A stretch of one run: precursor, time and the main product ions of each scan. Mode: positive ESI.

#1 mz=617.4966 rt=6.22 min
MZ:
139.111,229.084,230.077,264.266,280.241,319.222,321.236,337.171,337.235,338.240,339.254,340.240,343.232,490.390,540.006,614.445,615.460,615.566
Height:
29,28,29,27,29,47,34,50,100,56,49,27,61,29,70,38,29,71

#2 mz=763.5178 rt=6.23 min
MZ:
101.070,184.075,185.078,760.585,761.583
Height:
18,100,8,44,22

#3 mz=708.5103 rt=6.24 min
MZ:
150.045,213.028,362.028,383.140,439.204,495.265,539.796,551.329,552.290,552.333,553.342,607.320,607.390,608.385,663.450,664.453,665.468,666.467
Height:
4,6,6,7,10,21,5,43,5,14,6,4,47,26,100,46,11,6

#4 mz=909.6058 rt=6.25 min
MZ:
124.088,125.086,247.167,248.170,305.985,510.782,515.167,575.680,604.283,627.536,647.493,649.413,679.383,685.432,710.580,824.550,866.320,893.546
Height:
42,9,100,28,16,12,9,10,10,9,10,9,9,11,11,10,9,10

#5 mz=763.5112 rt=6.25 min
MZ:
101.069,124.999,184.074,185.077,186.078,760.585,761.591
Height:
14,4,100,9,5,23,18

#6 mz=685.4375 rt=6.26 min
MZ:
665.468,685.437
Height:
1,100

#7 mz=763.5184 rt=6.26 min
MZ:
101.072,102.075,184.075,185.077,760.586,761.587
Height:
43,4,100,16,40,19

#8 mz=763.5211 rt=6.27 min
MZ:
101.071,184.075,185.076,760.586,761.587
Height:
38,100,6,37,20

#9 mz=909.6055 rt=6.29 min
MZ:
124.086,190.897,208.896,247.113,247.168,248.170,284.812,291.915,301.203,363.165,416.040,429.126,439.005,575.463,617.227,645.043,691.459,724.491
Height:
33,19,11,21,100,12,13,12,14,14,12,11,11,14,14,13,12,17

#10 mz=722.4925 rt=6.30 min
MZ:
495.265,551.330,663.453,664.456,685.435,686.440
Height:
4,4,13,5,100,39

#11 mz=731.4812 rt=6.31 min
MZ:
80.946,123.117,183.114,184.078,186.118,219.003,266.847,302.014,345.744,605.231,665.505,677.480,686.442,687.376,687.451,688.444,691.730,727.690
Height:
6,7,7,11,6,11,7,6,7,8,6,7,71,7,100,35,7,8

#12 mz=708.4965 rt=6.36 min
MZ:
190.910,314.884,383.136,447.014,495.266,496.257,497.280,551.328,552.328,553.339,607.396,608.394,663.367,663.455,664.460,665.482,706.530,708.505
Height:
9,6,6,5,8,6,6,40,10,8,47,25,7,100,55,8,6,58

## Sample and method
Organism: Homo sapiens
Instrument: maXis
Preparation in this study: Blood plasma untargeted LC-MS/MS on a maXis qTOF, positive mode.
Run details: method: LC-MS/MS positive mode maXis; material: blood plasma; treatment: probe drugs (omeprazole, dextromethorphan, caffeine, midazolam); time: 300 min after dosing; clinical group: before antibiotics
Dataset: INN - Drug Metabolism Blood
